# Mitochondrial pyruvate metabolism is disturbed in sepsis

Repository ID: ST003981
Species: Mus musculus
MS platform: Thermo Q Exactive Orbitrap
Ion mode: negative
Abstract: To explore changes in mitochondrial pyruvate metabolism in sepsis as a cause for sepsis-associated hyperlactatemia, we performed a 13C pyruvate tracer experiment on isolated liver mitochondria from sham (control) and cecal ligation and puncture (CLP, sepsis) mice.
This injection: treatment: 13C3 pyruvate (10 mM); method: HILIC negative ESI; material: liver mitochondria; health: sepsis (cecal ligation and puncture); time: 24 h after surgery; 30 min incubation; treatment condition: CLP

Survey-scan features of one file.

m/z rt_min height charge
488.348 29.26 5.6e5 -
423.284 29.26 1.1e6 -
305.171 29.26 6.6e5 -
447.321 29.27 7.9e5 -
252.159 29.28 1.7e6 -
372.293 29.28 1.7e6 -
312.170 29.29 4.7e6 -
412.268 29.32 1.3e6 -
225.176 29.32 7.2e5 -
319.226 29.33 6.6e6 1
365.279 29.33 2.0e6 1
313.174 29.34 4.9e5 -
313.163 29.35 1.3e6 -
481.256 29.36 1.1e6 -
293.211 29.37 4.6e6 1
386.289 29.37 4.1e6 -
247.169 29.39 1.6e6 -
441.332 29.39 6.7e5 -
491.348 29.39 5.7e5 -
369.274 29.41 4.0e6 -
387.292 29.41 1.0e6 -
269.211 29.43 1.4e7 1
401.337 29.44 6.8e5 -
469.327 29.44 5.9e5 -
399.230 29.44 5.6e5 -
199.170 29.45 1.1e7 1
297.242 29.46 3.3e6 1
317.210 29.46 5.2e5 -
250.144 29.48 4.7e6 -
270.206 29.48 1.3e6 1
414.332 29.48 6.2e5 -
357.273 29.49 3.8e6 1
595.288 29.51 3.0e6 -
211.153 29.51 1.0e6 -
341.125 29.52 1.9e6 -
337.284 29.52 1.6e6 1
257.211 29.52 7.0e5 -
536.406 29.52 5.8e5 1
485.278 29.53 1.0e7 1
213.185 29.53 2.3e6 1
449.300 29.53 2.0e6 1
643.288 29.53 6.2e5 -
451.352 29.53 5.8e5 -
100.933 29.54 1.1e7 -
99.009 29.54 7.8e5 -
295.201 29.55 1.6e6 -
596.291 29.55 9.0e5 -
359.253 29.56 7.5e5 -
251.147 29.57 7.5e5 -
384.219 29.58 7.0e5 -
226.144 29.59 1.0e7 -
321.241 29.59 9.0e5 -
529.304 29.60 4.4e6 1
568.267 29.60 2.2e6 -
544.267 29.60 1.8e6 -
366.263 29.61 8.1e5 -
262.180 29.61 6.8e5 -
479.384 29.62 6.5e5 -
573.331 29.63 2.5e6 1
430.327 29.63 1.1e6 -
555.272 29.64 9.5e6 1
531.272 29.64 2.3e6 1
545.270 29.64 5.4e5 -
421.378 29.64 5.0e5 -
272.222 29.65 2.6e6 1
324.252 29.65 1.1e6 1
421.305 29.65 1.0e6 1
455.263 29.67 1.6e6 1
352.247 29.67 1.6e6 -
617.356 29.67 1.3e6 1
168.175 29.67 8.0e5 -
434.216 29.67 7.6e5 1
340.247 29.68 1.6e6 1
237.185 29.68 1.5e6 -
320.305 29.68 1.1e6 -
362.252 29.69 2.0e6 1
99.009 29.69 7.7e5 -
569.271 29.69 7.0e5 -
205.159 29.70 5.3e6 1
379.294 29.70 8.9e5 -
165.040 29.70 6.3e5 -
433.223 29.71 4.6e6 -
439.316 29.71 1.0e6 1
503.264 29.73 1.4e6 -
479.264 29.73 1.3e6 1
661.382 29.73 7.3e5 1
360.227 29.74 6.5e5 -
434.226 29.74 5.5e5 -
100.933 29.76 1.2e7 -
297.233 29.76 5.6e5 -
542.453 29.76 5.2e5 -
399.285 29.77 9.6e5 -
413.300 29.78 1.2e7 1
389.255 29.78 1.6e6 -
435.358 29.79 4.9e5 -
434.235 29.81 1.2e6 1
331.202 29.81 7.4e5 -
391.253 29.81 5.2e5 -
343.225 29.81 5.1e5 -
249.185 29.82 7.3e6 1
